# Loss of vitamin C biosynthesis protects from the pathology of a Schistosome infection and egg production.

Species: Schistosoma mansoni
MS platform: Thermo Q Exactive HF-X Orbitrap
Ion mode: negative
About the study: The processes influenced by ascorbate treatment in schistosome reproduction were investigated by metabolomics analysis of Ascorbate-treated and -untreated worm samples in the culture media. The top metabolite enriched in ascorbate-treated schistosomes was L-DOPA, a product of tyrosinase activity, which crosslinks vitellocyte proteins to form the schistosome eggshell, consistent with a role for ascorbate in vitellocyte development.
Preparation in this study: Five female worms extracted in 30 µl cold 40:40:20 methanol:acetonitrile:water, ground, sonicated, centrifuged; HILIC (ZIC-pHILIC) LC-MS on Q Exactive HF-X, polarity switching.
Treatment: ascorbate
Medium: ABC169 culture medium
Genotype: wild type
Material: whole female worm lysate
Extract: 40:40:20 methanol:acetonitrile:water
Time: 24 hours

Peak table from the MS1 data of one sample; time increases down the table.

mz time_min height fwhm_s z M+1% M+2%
114.934 11.68 3.2e5 23 - - -
118.927 11.68 1.7e5 29 - - -
116.930 11.68 1.0e5 9 - - -
271.228 11.68 1.0e5 9 - - -
179.056 11.70 2.0e6 5 - - -
88.040 11.70 1.9e6 5 - - -
195.906 11.72 2.5e6 27 1 8 3
179.014 11.72 2.4e6 44 - - -
134.895 11.72 1.9e6 27 - - -
101.024 11.72 1.2e6 27 - - -
135.971 11.72 1.0e6 61 - - -
117.929 11.72 6.8e5 28 - - -
136.892 11.72 5.2e5 29 - - -
264.945 11.72 3.9e5 37 - - -
165.015 11.72 3.0e5 16 - - -
196.903 11.72 2.9e5 35 1 24 -
135.895 11.72 2.0e5 15 - - -
99.926 11.72 1.4e5 18 - - -
294.831 11.72 9.9e4 12 - - -
272.883 11.74 2.9e6 28 - - -
94.981 11.74 2.4e6 6 - - -
165.023 11.74 2.3e5 36 - - -
165.016 11.74 1.8e5 14 - - -
176.895 11.74 1.3e5 34 - - -
192.911 11.76 7.8e5 29 - - -
273.883 11.76 6.3e5 27 - - -
274.880 11.76 2.0e5 27 - - -
172.830 11.76 1.1e5 19 - - -
94.993 11.78 2.0e5 35 - - -
194.901 11.78 1.1e5 12 - - -
116.952 11.78 9.4e4 18 - - -
88.040 11.80 1.8e6 8 - - -
579.027 11.82 2.6e5 12 1 16 -
194.910 11.84 2.1e5 24 - - -
170.833 11.84 1.9e5 21 - - -
116.972 11.84 1.6e5 24 - - -
168.836 11.84 1.4e5 20 - - -
94.981 11.86 2.3e6 9 - - -
165.059 11.86 3.8e5 18 - - -
89.024 11.88 3.0e6 7 - - -
246.981 11.88 1.4e5 25 - - -
179.056 11.90 1.9e6 18 - - -
181.009 11.90 2.3e5 238 - - -
101.061 11.92 1.8e6 14 - - -
94.993 11.92 2.0e5 9 - - -
210.932 11.95 2.2e5 30 - - -
410.927 11.99 1.1e5 21 - - -
165.059 12.01 3.9e5 14 1 10 -
388.945 12.03 4.8e5 15 - - -
111.020 12.03 2.1e5 213 - - -
119.059 12.05 1.6e5 35 - - -
283.261 12.05 1.1e5 8 - - -
308.978 12.05 1.1e5 13 - - -
194.899 12.05 1.1e5 18 - - -
319.064 12.05 9.3e4 22 - - -
101.061 12.07 2.3e6 13 - - -
94.981 12.07 2.3e6 6 - - -
227.101 12.07 5.8e5 28 - - -
165.016 12.07 1.7e5 9 - - -
195.906 12.09 2.9e6 7 - - -
179.014 12.11 2.8e6 20 - - -
313.186 12.11 5.0e5 17 1 18 -
205.054 12.11 1.0e5 26 - - -
156.991 12.13 1.6e6 24 - - -
196.903 12.13 5.0e5 28 1 17 -
102.020 12.13 2.1e5 176 - - -
253.988 12.13 1.2e5 8 - - -
164.980 12.15 3.4e5 18 - - -
194.958 12.15 1.6e5 7 - - -
132.923 12.15 1.4e5 16 - - -
225.421 12.15 1.3e5 29 - - -
195.910 12.15 1.3e5 26 - - -
185.091 12.15 1.1e5 17 - - -
101.024 12.17 1.1e6 16 - - -
115.921 12.17 3.2e5 14 - - -
194.855 12.17 2.6e5 15 - - -
309.171 12.17 1.5e5 64 - - -
316.890 12.17 1.4e5 17 - - -
255.158 12.17 1.0e5 38 - - -
118.927 12.18 3.8e5 24 - - -
203.057 12.18 2.2e5 23 - - -
132.900 12.18 2.1e5 17 - - -
116.905 12.18 2.1e5 14 - - -
243.075 12.18 1.1e5 18 - - -
94.981 12.20 2.2e6 7 - - -
117.929 12.20 1.6e6 10 1 7 -
114.934 12.20 7.0e5 11 - - -
270.889 12.20 1.8e5 30 - - -
145.101 12.20 1.6e5 17 - - -
245.024 12.20 1.3e5 10 - - -
136.892 12.22 1.4e6 20 - - -
192.911 12.22 1.3e6 28 - - -
135.895 12.22 4.7e5 17 - - -
165.058 12.22 2.6e5 13 - - -
137.892 12.22 1.5e5 18 - - -
158.939 12.22 9.6e4 14 - - -
156.991 12.24 1.5e6 18 - - -
117.929 12.24 1.4e6 7 1 9 -
273.883 12.24 6.5e5 30 - - -
274.880 12.24 2.5e5 21 - - -
99.926 12.24 2.4e5 20 - - -
216.854 12.24 1.7e5 18 - - -
119.032 12.24 9.9e4 41 - - -
264.945 12.26 4.5e5 24 - - -
196.905 12.26 3.1e5 24 - - -
94.994 12.26 2.1e5 7 - - -
176.895 12.26 1.7e5 24 - - -
116.931 12.26 1.4e5 13 - - -
145.130 12.26 1.0e5 23 - - -
350.861 12.28 2.0e5 34 - - -
154.960 12.28 1.8e5 46 - - -
225.423 12.28 1.5e5 31 - - -
165.024 12.28 1.4e5 21 - - -
194.856 12.32 1.7e5 22 - - -
116.953 12.32 1.5e5 17 - - -
116.906 12.32 1.3e5 16 - - -
173.104 12.34 1.0e6 5 - - -
120.035 12.34 1.6e5 18 - - -
221.025 12.38 2.7e6 75 - - -
94.981 12.38 2.2e6 7 - - -
179.056 12.41 1.9e6 26 - - -
255.237 12.41 2.4e5 25 - - -
194.901 12.43 1.3e5 18 - - -
137.004 12.45 1.2e6 67 - - -
112.937 12.49 1.6e5 10 - - -
341.192 12.49 1.4e5 17 - - -
418.955 12.51 1.3e5 14 - - -
94.981 12.53 2.0e6 3 - - -
165.059 12.53 3.5e5 21 - - -
165.015 12.53 2.4e5 10 - - -
178.060 12.53 1.2e5 21 - - -
179.056 12.55 2.2e6 7 - - -
131.083 12.55 1.5e6 21 1 6 -
134.047 12.55 1.1e6 9 - - -
114.056 12.55 1.1e6 45 - - -
271.082 12.55 1.2e5 17 - - -
101.024 12.57 1.1e6 6 - - -
156.078 12.57 1.5e5 20 - - -
235.954 12.57 1.5e5 44 - - -
225.424 12.59 1.2e5 39 - - -
174.101 12.59 1.1e5 18 - - -
173.062 12.59 9.8e4 16 - - -
101.061 12.61 1.9e6 7 - - -
255.108 12.61 8.5e5 22 - - -
231.063 12.61 2.1e5 18 - - -
369.198 12.61 1.9e5 16 - - -
195.086 12.61 1.3e5 21 - - -
485.026 12.61 1.1e5 17 - - -
179.056 12.64 2.1e6 27 - - -
165.015 12.64 2.8e5 25 - - -
169.098 12.64 1.5e5 146 - - -
238.109 12.64 1.1e5 38 - - -
194.857 12.64 1.0e5 14 - - -
98.967 12.64 9.5e4 25 - - -
221.025 12.66 2.8e6 9 - - -
156.991 12.66 1.9e6 14 - - -
165.023 12.66 3.0e5 38 - - -
232.925 12.66 2.5e5 124 - - -
165.024 12.66 2.3e5 5 - - -
158.989 12.66 1.7e5 124 - - -
131.071 12.66 1.1e5 8 - - -
94.981 12.68 2.1e6 3 - - -
76.970 12.68 1.7e5 17 - - -
88.040 12.70 1.7e6 18 - - -
172.958 12.72 1.8e6 26 - - -
128.035 12.74 1.9e6 12 - - -
137.004 12.74 1.2e6 5 - - -
173.958 12.74 1.9e5 131 - - -
100.986 12.76 1.5e5 202 - - -
221.025 12.80 2.9e6 10 - - -
137.004 12.80 1.3e6 6 - - -
101.024 12.80 1.2e6 15 - - -
165.059 12.80 4.5e5 22 - - -
165.015 12.82 2.7e5 17 - - -
237.125 12.82 9.7e4 29 - - -
121.039 12.82 9.4e4 9 - - -
165.023 12.84 2.9e5 18 - - -
76.970 12.84 1.8e5 40 - - -
89.026 12.84 1.7e5 7 - - -
232.979 12.86 2.7e5 131 - - -
94.994 12.86 2.5e5 6 - - -
154.947 12.87 4.3e5 108 - - -
94.981 12.89 2.2e6 22 - - -
116.035 12.89 2.2e5 118 - - -
164.980 12.93 3.9e5 6 - - -
194.910 12.97 1.7e5 45 - - -
255.237 13.01 3.3e5 16 - - -
165.015 13.03 2.6e5 14 - - -
164.980 13.05 3.9e5 9 - - -
165.058 13.07 3.5e5 7 - - -
286.912 13.07 1.2e5 71 - - -
137.004 13.12 1.4e6 21 - - -
179.056 13.14 1.9e6 17 - - -
156.991 13.14 1.7e6 22 - - -
165.015 13.14 2.5e5 10 - - -
121.055 13.14 1.1e5 7 - - -
196.976 13.14 1.0e5 9 - - -
166.023 13.18 2.8e6 12 1 11 -
165.007 13.18 1.0e5 21 - - -
101.061 13.20 1.6e6 6 - - -
